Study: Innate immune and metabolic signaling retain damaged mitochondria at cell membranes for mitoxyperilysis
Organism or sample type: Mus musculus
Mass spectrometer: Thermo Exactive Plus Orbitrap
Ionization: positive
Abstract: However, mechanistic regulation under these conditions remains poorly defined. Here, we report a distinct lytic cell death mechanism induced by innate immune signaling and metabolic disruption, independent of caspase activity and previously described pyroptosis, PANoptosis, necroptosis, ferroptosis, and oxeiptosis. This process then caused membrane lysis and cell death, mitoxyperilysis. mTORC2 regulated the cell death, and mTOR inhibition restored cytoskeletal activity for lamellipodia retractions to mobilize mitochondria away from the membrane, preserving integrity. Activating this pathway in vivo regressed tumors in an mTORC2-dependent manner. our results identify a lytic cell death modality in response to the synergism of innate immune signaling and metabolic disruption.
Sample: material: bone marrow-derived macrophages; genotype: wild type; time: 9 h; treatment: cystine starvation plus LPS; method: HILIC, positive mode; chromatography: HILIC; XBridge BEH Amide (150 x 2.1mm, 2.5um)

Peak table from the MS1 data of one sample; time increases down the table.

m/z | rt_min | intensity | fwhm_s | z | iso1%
524.962 | 17.02 | 2.5e6 | 34 | 1 | 15
155.974 | 17.02 | 2.1e6 | 11 | - | -
688.966 | 17.02 | 1.4e6 | 34 | - | -
172.979 | 17.02 | 1.3e6 | 287 | - | -
249.081 | 17.02 | 9.0e5 | 9 | - | -
789.990 | 17.02 | 8.4e5 | 36 | 2 | 51
830.991 | 17.02 | 7.4e5 | 43 | - | -
748.987 | 17.02 | 7.3e5 | 41 | 2 | 47
852.971 | 17.02 | 6.7e5 | 43 | - | -
331.084 | 17.02 | 6.6e5 | 9 | - | -
413.087 | 17.02 | 5.1e5 | 18 | - | -
154.990 | 17.02 | 5.0e5 | 27 | - | -
463.070 | 17.02 | 4.9e5 | 7 | - | -
269.043 | 17.02 | 4.4e5 | 16 | - | -
877.510 | 17.02 | 4.3e5 | 32 | - | -
372.110 | 17.02 | 4.3e5 | 9 | - | -
362.956 | 17.02 | 4.0e5 | 41 | - | -
738.966 | 17.02 | 3.7e5 | 29 | - | -
806.993 | 17.02 | 3.5e5 | 27 | - | -
328.953 | 17.02 | 3.2e5 | 34 | - | -
523.965 | 17.02 | 3.0e5 | 16 | - | -
690.967 | 17.02 | 2.9e5 | 23 | - | -
359.959 | 17.02 | 2.9e5 | 11 | - | -
105.003 | 17.02 | 2.6e5 | 11 | - | -
99.512 | 17.02 | 2.5e5 | 11 | - | -
447.019 | 17.02 | 2.4e5 | 52 | - | -
444.959 | 17.02 | 2.4e5 | 16 | - | -
98.013 | 17.02 | 2.3e5 | 32 | - | -
770.968 | 17.06 | 1.5e6 | 41 | - | -
713.004 | 17.06 | 4.5e5 | 32 | 2 | 53
718.976 | 17.06 | 3.6e5 | 36 | 2 | 50
269.046 | 17.06 | 3.2e5 | 52 | - | -
847.993 | 17.06 | 3.1e5 | 34 | - | -
841.980 | 17.06 | 1.9e5 | 11 | - | -
244.078 | 17.10 | 2.4e6 | 11 | - | -
354.076 | 17.10 | 2.3e6 | 9 | - | -
518.082 | 17.10 | 1.4e6 | 9 | - | -
436.079 | 17.10 | 1.3e6 | 11 | - | -
296.992 | 17.10 | 1.1e6 | 9 | - | -
269.160 | 17.10 | 7.7e5 | 11 | - | -
286.089 | 17.10 | 7.7e5 | 11 | - | -
600.085 | 17.10 | 6.2e5 | 9 | - | -
682.086 | 17.10 | 5.1e5 | 11 | - | -
764.088 | 17.10 | 5.0e5 | 9 | - | -
543.002 | 17.10 | 4.5e5 | 9 | - | -
268.952 | 17.10 | 3.2e5 | 50 | - | -
704.068 | 17.10 | 3.0e5 | 9 | - | -
622.066 | 17.10 | 2.8e5 | 9 | - | -
556.033 | 17.10 | 2.3e5 | 9 | - | -
737.973 | 17.10 | 2.2e5 | 30 | - | -
886.023 | 17.10 | 2.1e5 | 23 | - | -
728.010 | 17.14 | 2.5e6 | 9 | 1 | 18
810.012 | 17.14 | 1.9e6 | 11 | 1 | 21
294.180 | 17.14 | 1.6e6 | 9 | - | -
892.015 | 17.14 | 1.5e6 | 9 | - | -
826.515 | 17.14 | 8.0e5 | 14 | 2 | 53
785.513 | 17.14 | 7.2e5 | 9 | - | -
867.515 | 17.14 | 7.0e5 | 11 | 2 | 56
189.134 | 17.14 | 6.7e5 | 9 | - | -
744.512 | 17.14 | 5.5e5 | 9 | - | -
639.013 | 17.14 | 4.4e5 | 41 | - | -
460.998 | 17.14 | 3.6e5 | 9 | - | -
155.986 | 17.14 | 3.3e5 | 11 | - | -
169.986 | 17.14 | 3.2e5 | 11 | - | -
366.195 | 17.14 | 2.7e5 | 18 | - | -
455.312 | 17.14 | 2.6e5 | 45 | - | -
745.013 | 17.14 | 2.4e5 | 14 | - | -
433.242 | 17.14 | 1.9e5 | 27 | - | -
269.115 | 17.18 | 6.3e5 | 18 | - | -
526.963 | 17.18 | 4.5e5 | 11 | - | -
703.510 | 17.18 | 3.7e5 | 7 | - | -
754.507 | 17.18 | 2.9e5 | 43 | - | -
680.515 | 17.18 | 2.7e5 | 20 | - | -
522.967 | 17.18 | 2.4e5 | 14 | - | -
187.063 | 17.18 | 2.4e5 | 23 | - | -
786.014 | 17.18 | 2.3e5 | 9 | - | -
146.117 | 17.18 | 2.2e5 | 11 | - | -
213.109 | 17.18 | 2.1e5 | 25 | - | -
156.977 | 17.18 | 1.9e5 | 16 | - | -
775.029 | 17.18 | 1.8e5 | 23 | - | -
844.519 | 17.21 | 6.4e5 | 45 | - | -
221.050 | 17.21 | 6.3e5 | 9 | - | -
871.992 | 17.21 | 6.0e5 | 43 | - | -
168.099 | 17.21 | 3.8e5 | 14 | - | -
354.008 | 17.21 | 2.8e5 | 34 | - | -
649.991 | 17.21 | 2.5e5 | 16 | - | -
185.049 | 17.21 | 2.0e5 | 41 | - | -
146.019 | 17.25 | 1.4e6 | 144 | - | -
266.097 | 17.25 | 1.1e6 | 9 | - | -
162.112 | 17.25 | 7.2e5 | 9 | - | -
518.014 | 17.25 | 6.9e5 | 92 | - | -
857.529 | 17.25 | 5.9e5 | 11 | - | -
419.991 | 17.25 | 4.2e5 | 172 | - | -
104.964 | 17.25 | 3.8e5 | 16 | - | -
335.093 | 17.25 | 3.5e5 | 13 | - | -
123.003 | 17.25 | 2.3e5 | 27 | - | -
804.021 | 17.25 | 2.2e5 | 16 | - | -
417.979 | 17.25 | 2.0e5 | 22 | - | -
731.993 | 17.25 | 1.9e5 | 30 | - | -
626.035 | 17.29 | 2.0e6 | 11 | 1 | 15
